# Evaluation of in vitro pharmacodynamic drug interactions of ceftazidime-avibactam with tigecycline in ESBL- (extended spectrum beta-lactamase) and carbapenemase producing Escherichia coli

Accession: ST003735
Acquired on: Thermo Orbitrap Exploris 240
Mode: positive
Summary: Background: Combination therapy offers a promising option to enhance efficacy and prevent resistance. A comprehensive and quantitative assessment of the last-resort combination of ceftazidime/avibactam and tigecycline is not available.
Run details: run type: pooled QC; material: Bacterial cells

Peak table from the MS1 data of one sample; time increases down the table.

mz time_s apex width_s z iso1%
497.2353 51 5.2e5 3 - -
468.2811 51 5.1e5 8 - -
100.0755 52 2.2e6 3 - -
229.1003 52 2.0e6 6 - -
498.3028 52 1.4e6 5 - -
429.2705 52 1.3e6 8 - -
489.2370 52 1.2e6 10 - -
385.2443 52 1.1e6 8 - -
369.1654 52 1.0e6 7 - -
553.3328 52 9.6e5 5 - -
553.8009 52 9.2e5 6 2 65
582.3248 52 8.4e5 4 - -
442.2657 52 8.4e5 5 - -
511.2869 52 6.9e5 6 - -
239.1488 52 6.8e5 6 - -
756.5218 52 6.6e5 13 - -
561.7983 52 5.1e5 6 - -
376.2551 53 1.2e6 6 - -
303.2137 53 1.4e6 6 - -
527.2819 53 9.0e5 8 - -
191.1541 54 2.0e6 12 1 13
411.2599 54 1.8e6 17 1 18
374.2283 54 1.7e6 17 1 21
291.1700 54 8.0e5 16 - -
332.2177 55 3.8e6 20 - -
415.2548 55 3.6e6 10 1 19
497.2713 55 2.5e6 8 1 27
463.2886 55 2.5e6 9 1 26
479.2626 55 1.6e6 7 1 24
364.1839 55 1.0e6 8 - -
440.2500 55 9.1e5 9 - -
433.2422 55 6.5e5 5 - -
397.2443 55 5.6e5 15 - -
519.2537 55 5.3e5 6 - -
366.2359 56 4.9e6 12 - -
227.1389 56 2.4e6 16 1 16
479.2971 56 1.8e6 11 1 29
261.1230 56 1.7e6 14 - -
270.1923 56 1.6e6 17 1 14
371.2285 56 1.2e6 16 - -
321.1806 56 8.9e5 8 - -
328.1865 56 7.2e5 12 - -
242.1862 57 3.1e6 30 - -
255.1701 57 2.7e6 7 1 14
350.1742 57 1.4e6 19 - -
259.1650 57 1.2e6 7 - -
201.1232 57 8.6e5 17 - -
261.1269 57 7.8e5 13 - -
449.2731 57 7.5e5 14 - -
243.1490 57 5.9e5 10 - -
376.1863 58 2.5e6 8 1 21
485.2602 58 1.3e6 6 - -
213.1232 58 1.3e6 19 - -
584.3282 58 1.1e6 5 - -
340.1865 58 1.1e6 7 - -
360.1584 58 9.0e5 7 - -
151.1228 58 7.9e5 17 - -
211.1076 58 6.0e5 27 - -
360.1917 59 1.0e6 15 - -
344.2469 59 8.9e5 9 - -
183.1126 59 7.8e5 13 - -
225.1232 59 7.4e5 26 - -
343.2356 59 6.0e5 8 - -
570.3489 59 5.4e5 12 - -
675.4640 59 5.4e5 10 - -
344.2678 59 5.2e5 7 - -
342.2520 59 5.0e5 5 - -
181.0970 60 3.6e6 9 1 8
683.4691 60 2.7e6 6 1 42
199.1803 60 2.4e6 7 - -
586.3803 60 2.3e6 10 1 41
471.2445 60 2.0e6 7 - -
709.4824 60 1.7e6 6 1 32
247.1109 60 1.2e6 9 - -
316.1288 60 1.2e6 7 1 21
185.1647 60 1.1e6 12 - -
754.5060 60 1.0e6 8 1 43
588.3418 60 1.0e6 4 - -
707.4667 60 1.0e6 7 1 61
780.5217 60 1.0e6 6 1 46
344.2435 60 9.9e5 7 - -
367.2394 60 9.3e5 11 - -
412.2229 60 7.7e5 6 - -
295.1107 60 7.5e5 7 - -
333.2213 60 7.0e5 18 - -
103.1228 60 6.3e5 31 - -
586.3267 60 5.9e5 7 - -
228.4172 60 5.5e5 18 - -
300.1551 60 5.1e5 11 - -
669.4535 61 4.4e6 6 1 46
588.4322 61 3.9e6 6 1 31
199.1076 61 3.3e6 21 1 11
382.2099 61 3.2e6 12 1 23
289.1543 61 3.1e6 6 1 20
659.4695 61 2.7e6 12 1 38
657.4538 61 2.6e6 12 1 36
330.2383 61 2.3e6 9 1 19
489.2736 61 2.0e6 7 - -
318.2020 61 1.9e6 15 1 17
364.2203 61 1.5e6 15 - -
572.4012 61 1.0e6 18 1 32
380.1943 61 1.0e6 16 1 22
385.1966 61 7.5e5 5 - -
246.1826 61 7.3e5 12 - -
622.4163 61 6.6e5 7 - -
173.1283 61 6.3e5 17 - -
766.5059 61 6.1e5 9 - -
574.4172 61 5.8e5 9 - -
620.3644 61 5.5e5 10 1 50
679.4362 61 5.4e5 15 1 39
691.4360 61 4.9e5 8 - -
326.2072 62 3.1e6 23 1 20
655.4379 62 2.7e6 9 1 33
360.2126 62 2.1e6 15 1 22
350.2046 62 1.9e6 17 - -
394.2333 62 1.8e6 15 1 25
461.2730 62 1.7e6 14 1 25
560.4010 62 1.5e6 15 1 31
171.1491 62 1.0e6 21 - -
693.4512 62 9.8e5 7 1 37
477.2468 62 9.0e5 18 1 22
681.4514 62 8.2e5 13 1 44
445.3016 62 8.1e5 8 - -
337.2230 62 7.2e5 14 - -
378.2134 62 6.9e5 20 - -
169.1334 62 5.2e5 12 - -
314.2072 63 2.9e6 23 1 17
532.3100 63 1.3e6 11 1 29
631.4381 63 7.2e5 10 1 40
641.4222 63 6.0e5 8 - -
548.2838 63 5.9e5 12 1 34
677.4201 63 5.1e5 6 - -
268.1290 63 5.1e5 10 - -
313.1544 63 5.0e5 11 - -
199.1439 64 2.0e6 21 1 11
90.0548 64 1.5e6 46 - -
336.1915 64 1.4e6 19 1 19
169.0970 64 5.5e5 24 - -
643.4380 65 2.9e6 11 1 39
338.2047 65 2.1e6 16 1 19
366.1787 65 1.3e6 18 - -
354.1787 65 1.3e6 21 - -
88.1119 65 7.2e5 16 - -
544.3699 65 7.1e5 14 - -
263.1424 65 6.9e5 16 - -
414.2346 65 6.2e5 17 - -
137.1072 67 5.8e5 11 - -
172.0967 69 5.0e5 38 - -
155.0814 70 1.5e6 21 1 9
90.0548 73 1.4e6 4 - -
154.0861 75 2.1e6 11 - -
132.0654 77 1.9e6 52 - -
251.1533 77 8.9e5 9 - -
304.2996 85 3.4e6 31 1 22
354.2384 85 9.6e5 5 - -
315.2275 86 6.8e5 4 - -
341.2069 87 6.2e5 5 - -
154.0861 88 4.6e6 17 1 9
340.2228 88 4.5e6 5 1 18
370.2698 88 2.9e6 6 1 20
297.2170 88 1.4e6 5 1 21
333.3342 89 1.6e6 29 1 14
252.1474 89 7.5e5 18 1 10
400.2805 89 5.8e5 5 - -
283.2014 89 5.3e5 5 - -
301.2119 90 2.2e6 6 1 19
327.1912 90 1.2e6 5 1 15
359.2174 90 7.3e5 5 - -
283.1749 90 5.5e5 6 - -
282.1810 91 7.4e5 4 - -
356.2541 91 3.1e6 5 - -
325.1755 91 2.4e6 5 1 17
467.3224 91 1.6e6 4 - -
365.1857 91 1.4e6 4 - -
386.2647 91 7.6e5 5 - -
239.1488 91 6.6e5 6 - -
313.1544 91 5.8e5 5 - -
368.2541 92 5.3e6 4 1 22
144.1017 92 4.7e6 4 - -
331.2013 92 4.5e6 4 1 20
287.1963 92 3.1e6 5 1 14
363.2275 92 1.6e6 5 1 21
357.2017 92 7.9e5 5 - -
335.1963 92 6.3e5 6 - -
192.1018 93 6.0e6 4 - -
261.1231 93 4.3e6 5 1 17
213.1232 93 4.2e6 5 1 9
191.1541 93 3.5e6 4 - -
243.1701 93 3.4e6 4 1 11
323.1421 93 2.3e6 4 - -
202.0861 93 2.0e6 3 - -
453.3067 93 1.9e6 5 1 23
311.1598 93 1.8e6 4 - -
273.1807 93 1.7e6 6 1 13
294.1809 93 1.5e6 4 - -
359.1597 93 1.5e6 3 - -
370.2334 93 1.3e6 5 - -
397.2117 93 1.2e6 4 - -
372.2491 93 1.1e6 4 - -
181.1334 93 1.0e6 5 - -
